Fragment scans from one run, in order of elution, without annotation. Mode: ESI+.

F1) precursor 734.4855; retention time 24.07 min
[
734.4864 | 999
700.4730 | 168
700.9764 | 130
701.4763 | 73
307.2641 | 30
668.4471 | 27
668.9492 | 26
701.9799 | 25
699.4649 | 20
699.9645 | 14
669.4518 | 13
227.2000 | 13
732.4915 | 11
731.9883 | 11
309.2798 | 10
226.9514 | 10
]

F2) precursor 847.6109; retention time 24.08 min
[
847.6106 | 999
712.4755 | 16
507.2768 | 15
712.9744 | 12
90.9770 | 10
]

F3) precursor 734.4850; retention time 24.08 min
[
734.4862 | 999
700.4714 | 121
700.9742 | 109
701.4764 | 49
668.4473 | 29
307.2640 | 26
701.9775 | 20
227.1996 | 17
668.9457 | 16
308.2677 | 15
732.4927 | 14
699.4598 | 13
699.9669 | 12
309.2799 | 11
81.0696 | 9
]

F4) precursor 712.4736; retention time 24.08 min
[
712.4730 | 999
309.2789 | 18
677.4521 | 12
305.2483 | 9
709.9738 | 9
678.4556 | 8
710.4825 | 7
310.2837 | 7
677.9510 | 6
]

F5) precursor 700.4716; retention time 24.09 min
[
700.4728 | 999
698.9551 | 71
668.4467 | 67
698.4509 | 66
226.9513 | 53
90.9767 | 44
668.9483 | 41
362.9277 | 27
669.4521 | 19
430.9137 | 17
309.2792 | 17
294.9395 | 11
698.5547 | 10
158.9647 | 9
307.2634 | 7
]

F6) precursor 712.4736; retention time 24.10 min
[
712.4739 | 999
309.2797 | 25
305.2487 | 16
677.4528 | 9
709.9852 | 9
710.4839 | 7
310.2839 | 7
678.4598 | 5
]

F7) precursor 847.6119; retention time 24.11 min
[
847.6109 | 999
712.9731 | 13
712.4750 | 10
507.2763 | 8
226.9513 | 6
]

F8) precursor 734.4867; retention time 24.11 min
[
734.4868 | 999
700.4712 | 47
700.9746 | 36
307.2636 | 31
699.4666 | 27
668.4485 | 20
699.9683 | 19
227.2007 | 18
701.4744 | 18
309.2800 | 18
732.5045 | 14
731.9802 | 12
668.9490 | 12
667.4117 | 9
]

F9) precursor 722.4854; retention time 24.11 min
[
722.4867 | 999
690.4611 | 277
720.4641 | 215
690.9629 | 201
720.9650 | 186
691.4648 | 106
309.2791 | 25
691.9687 | 17
654.4045 | 12
226.9520 | 11
307.2634 | 11
]

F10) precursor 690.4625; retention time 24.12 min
[
690.4604 | 999
309.2796 | 19
305.2472 | 10
688.4703 | 7
687.9684 | 5
]

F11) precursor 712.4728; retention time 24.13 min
[
712.4735 | 999
309.2796 | 27
305.2482 | 13
709.9800 | 13
710.4810 | 12
310.2831 | 8
677.9554 | 7
306.2532 | 5
]

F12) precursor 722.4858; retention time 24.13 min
[
722.4871 | 999
690.4617 | 140
720.9655 | 112
690.9626 | 100
720.4629 | 97
691.4647 | 47
309.2773 | 23
691.9661 | 14
307.2626 | 7
654.4080 | 6
]

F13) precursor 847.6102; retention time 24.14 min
[
847.6110 | 999
712.9772 | 17
712.4730 | 17
507.2790 | 11
226.9511 | 8
]

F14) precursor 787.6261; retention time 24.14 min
[
787.6266 | 999
722.4874 | 28
722.9882 | 21
756.5007 | 16
226.9518 | 15
785.5171 | 12
757.0011 | 12
]

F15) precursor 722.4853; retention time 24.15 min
[
722.4858 | 999
720.4618 | 74
720.9637 | 66
690.4604 | 64
690.9617 | 48
309.2788 | 24
691.4634 | 16
307.2635 | 11
325.2748 | 8
691.9642 | 7
199.1328 | 7
310.2831 | 6
]

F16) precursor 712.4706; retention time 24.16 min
[
712.4727 | 999
709.9804 | 28
309.2789 | 27
710.4844 | 20
305.2488 | 13
310.2822 | 7
306.2524 | 5
]

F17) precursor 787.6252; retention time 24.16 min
[
787.6262 | 999
722.4850 | 30
756.4958 | 17
722.9868 | 16
756.9990 | 12
723.4920 | 11
]

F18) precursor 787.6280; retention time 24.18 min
[
787.6271 | 999
756.5006 | 23
722.4862 | 22
757.0006 | 19
722.9874 | 16
226.9521 | 10
]

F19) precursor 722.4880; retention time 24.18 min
[
722.4863 | 999
720.9645 | 73
720.4637 | 66
690.4620 | 37
690.9617 | 26
309.2797 | 19
691.4664 | 13
310.2826 | 6
307.2620 | 6
]

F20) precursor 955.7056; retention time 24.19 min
[
955.7060 | 999
]

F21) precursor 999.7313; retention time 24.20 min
[
999.7336 | 999
997.6969 | 18
226.9522 | 13
309.2783 | 10
]

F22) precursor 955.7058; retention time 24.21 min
[
955.7057 | 999
953.6730 | 8
226.9521 | 7
745.4674 | 6
]

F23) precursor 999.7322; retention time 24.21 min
[
999.7322 | 999
997.6976 | 20
309.2810 | 10
]

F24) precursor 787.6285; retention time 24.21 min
[
787.6275 | 999
757.0014 | 21
756.5010 | 18
722.4886 | 10
]

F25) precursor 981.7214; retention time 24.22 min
[
981.7206 | 999
979.7057 | 11
712.9709 | 7
]

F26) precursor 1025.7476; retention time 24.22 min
[
1025.7471 | 999
955.7042 | 18
1023.7166 | 13
956.7074 | 12
743.4928 | 12
771.5239 | 11
]

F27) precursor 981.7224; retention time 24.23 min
[
981.7225 | 999
979.7015 | 9
727.4952 | 7
699.4678 | 7
712.4742 | 6
]

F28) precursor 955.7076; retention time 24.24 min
[
955.7067 | 999
953.6700 | 19
309.2809 | 8
]

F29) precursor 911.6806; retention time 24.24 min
[
911.6804 | 999
712.4744 | 14
226.9529 | 10
393.3724 | 9
]

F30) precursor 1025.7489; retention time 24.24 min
[
1025.7483 | 999
1023.7147 | 31
771.5249 | 11
743.4891 | 10
]

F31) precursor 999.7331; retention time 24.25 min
[
999.7318 | 999
309.2798 | 59
997.6937 | 45
307.2633 | 44
]

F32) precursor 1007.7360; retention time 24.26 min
[
1007.7361 | 999
1005.7194 | 14
725.4807 | 9
727.4951 | 8
]

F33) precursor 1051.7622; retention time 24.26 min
[
1051.7633 | 999
769.5054 | 19
771.5233 | 17
1049.7474 | 15
772.5273 | 10
843.5433 | 8
770.5085 | 7
]

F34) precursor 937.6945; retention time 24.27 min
[
937.6955 | 999
935.7322 | 6
]

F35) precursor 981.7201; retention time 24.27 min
[
981.7218 | 999
979.6863 | 24
]

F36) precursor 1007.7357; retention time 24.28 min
[
1007.7358 | 999
725.4799 | 8
727.4975 | 8
]

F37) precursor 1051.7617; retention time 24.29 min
[
1051.7633 | 999
769.5081 | 13
771.5229 | 12
772.5267 | 9
770.5112 | 5
]

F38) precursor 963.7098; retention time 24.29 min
[
963.7104 | 999
961.6936 | 7
]

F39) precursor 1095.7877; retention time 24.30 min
[
1095.7881 | 999
815.5480 | 33
813.5318 | 28
816.5541 | 17
814.5367 | 11
885.5508 | 9
1093.7693 | 7
]

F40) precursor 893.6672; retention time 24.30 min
[
893.6675 | 999
891.6373 | 469
891.7021 | 49
890.7019 | 23
]

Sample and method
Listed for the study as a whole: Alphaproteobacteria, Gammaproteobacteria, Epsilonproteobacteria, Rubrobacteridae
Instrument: maXis
Study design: Sixty difficult-to-grow marine and terrestrial bacterial strains from four phyla were cultivated and their intracellular metabolomes profiled by LC-MS/MS. The aim was to compare metabolic potential across strains and phyla and pre-select promising producers of novel natural products. The design has one extract per strain and no treatment groups.
Run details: method: C18 reversed phase, positive ESI, maXis QToF; material: bacterial cells; extract: acetone extract of biomass
Study: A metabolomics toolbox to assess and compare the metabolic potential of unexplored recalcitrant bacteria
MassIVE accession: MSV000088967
